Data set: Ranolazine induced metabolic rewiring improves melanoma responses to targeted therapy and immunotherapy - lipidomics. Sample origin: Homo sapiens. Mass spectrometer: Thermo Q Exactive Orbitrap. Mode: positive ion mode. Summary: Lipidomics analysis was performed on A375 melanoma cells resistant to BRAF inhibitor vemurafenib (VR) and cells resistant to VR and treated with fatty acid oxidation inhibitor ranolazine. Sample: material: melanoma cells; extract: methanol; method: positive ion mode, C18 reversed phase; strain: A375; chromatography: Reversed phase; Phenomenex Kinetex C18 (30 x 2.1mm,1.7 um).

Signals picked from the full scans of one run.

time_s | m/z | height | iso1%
278 | 296.1860 | 3.5e4 | -
278 | 145.1014 | 3.4e4 | -
279 | 276.1446 | 8.2e4 | -
279 | 364.1970 | 7.2e4 | -
279 | 422.2394 | 4.4e4 | -
279 | 170.0895 | 4.2e4 | -
279 | 127.1233 | 4.1e4 | -
279 | 173.1328 | 4.1e4 | -
279 | 387.2015 | 3.7e4 | -
279 | 494.2969 | 3.6e4 | -
279 | 274.1288 | 3.5e4 | -
279 | 434.3121 | 3.4e4 | -
279 | 444.2587 | 3.0e4 | -
280 | 436.2698 | 2.7e5 | -
280 | 278.1602 | 8.8e4 | -
280 | 479.3205 | 6.3e4 | -
280 | 234.1340 | 5.5e4 | -
280 | 331.1757 | 5.3e4 | -
280 | 302.1603 | 4.3e4 | -
280 | 364.2333 | 4.2e4 | -
280 | 248.1496 | 4.0e4 | -
280 | 401.2176 | 3.8e4 | -
280 | 472.2915 | 3.7e4 | -
280 | 275.1490 | 3.2e4 | -
280 | 271.0508 | 3.2e4 | -
282 | 183.1018 | 2.7e5 | -
282 | 484.2701 | 2.5e5 | -
282 | 165.0912 | 1.4e5 | -
282 | 255.1230 | 8.4e4 | -
282 | 221.1176 | 8.2e4 | -
282 | 229.1074 | 6.2e4 | -
282 | 346.1863 | 6.0e4 | -
282 | 307.1907 | 5.9e4 | -
282 | 131.0706 | 5.6e4 | -
282 | 362.1812 | 5.3e4 | -
282 | 207.1019 | 5.1e4 | -
282 | 277.1800 | 4.7e4 | -
282 | 259.1544 | 4.4e4 | -
282 | 254.1390 | 4.2e4 | -
282 | 414.2339 | 4.0e4 | -
282 | 228.1234 | 3.8e4 | -
282 | 193.0863 | 3.8e4 | -
282 | 350.1814 | 3.7e4 | -
282 | 288.1445 | 3.7e4 | -
282 | 181.1337 | 3.7e4 | -
282 | 314.1601 | 3.6e4 | -
282 | 476.2498 | 3.6e4 | -
282 | 274.2742 | 3.5e4 | -
282 | 326.1965 | 3.5e4 | -
282 | 282.1703 | 3.3e4 | -
282 | 285.2062 | 3.3e4 | -
283 | 247.0510 | 1.1e5 | -
283 | 257.1386 | 1.0e5 | -
283 | 213.1909 | 7.2e4 | -
283 | 211.0968 | 6.2e4 | -
283 | 346.2228 | 5.9e4 | -
283 | 285.1336 | 5.2e4 | -
283 | 127.0757 | 5.1e4 | -
283 | 264.1445 | 4.9e4 | -
283 | 238.2127 | 4.4e4 | -
283 | 240.1233 | 4.3e4 | -
283 | 373.1864 | 3.8e4 | -
283 | 125.0964 | 3.5e4 | -
283 | 156.1579 | 3.5e4 | -
283 | 227.0917 | 3.3e4 | -
283 | 246.1339 | 2.9e4 | -
284 | 377.1966 | 9.6e4 | -
284 | 171.0654 | 8.6e4 | -
284 | 215.0918 | 3.7e4 | -
284 | 214.1076 | 3.3e4 | -
286 | 180.1021 | 3.2e5 | -
286 | 210.1339 | 2.0e5 | -
286 | 343.2957 | 1.1e5 | -
286 | 212.0590 | 8.8e4 | -
286 | 332.3314 | 6.4e4 | -
286 | 240.2325 | 4.8e4 | -
287 | 277.2852 | 2.3e5 | -
287 | 166.0865 | 1.2e5 | -
287 | 133.1357 | 4.5e4 | -
288 | 200.0596 | 1.9e5 | -
288 | 219.0907 | 1.7e5 | -
288 | 203.1130 | 1.4e5 | -
288 | 399.1780 | 1.3e5 | -
288 | 132.1333 | 8.4e4 | -
288 | 184.0821 | 8.4e4 | -
288 | 261.1805 | 7.1e4 | -
288 | 297.1334 | 5.7e4 | -
288 | 341.1597 | 5.5e4 | -
288 | 283.1171 | 5.4e4 | -
288 | 577.5195 | 5.3e4 | -
288 | 250.2514 | 4.5e4 | -
288 | 381.1890 | 2.8e4 | -
290 | 193.1913 | 3.1e5 | -
290 | 207.2070 | 2.1e5 | -
290 | 365.1057 | 1.7e5 | -
290 | 230.2481 | 9.4e4 | -
290 | 179.1756 | 9.2e4 | -
290 | 132.1437 | 9.0e4 | -
290 | 329.1594 | 5.4e4 | -
290 | 133.1442 | 3.3e4 | -
290 | 768.5538 | 2.6e4 | -
290 | 734.5695 | 2.5e4 | -
291 | 760.5853 | 5.8e4 | -
291 | 278.1802 | 5.2e4 | -
292 | 164.9207 | 1.2e5 | -
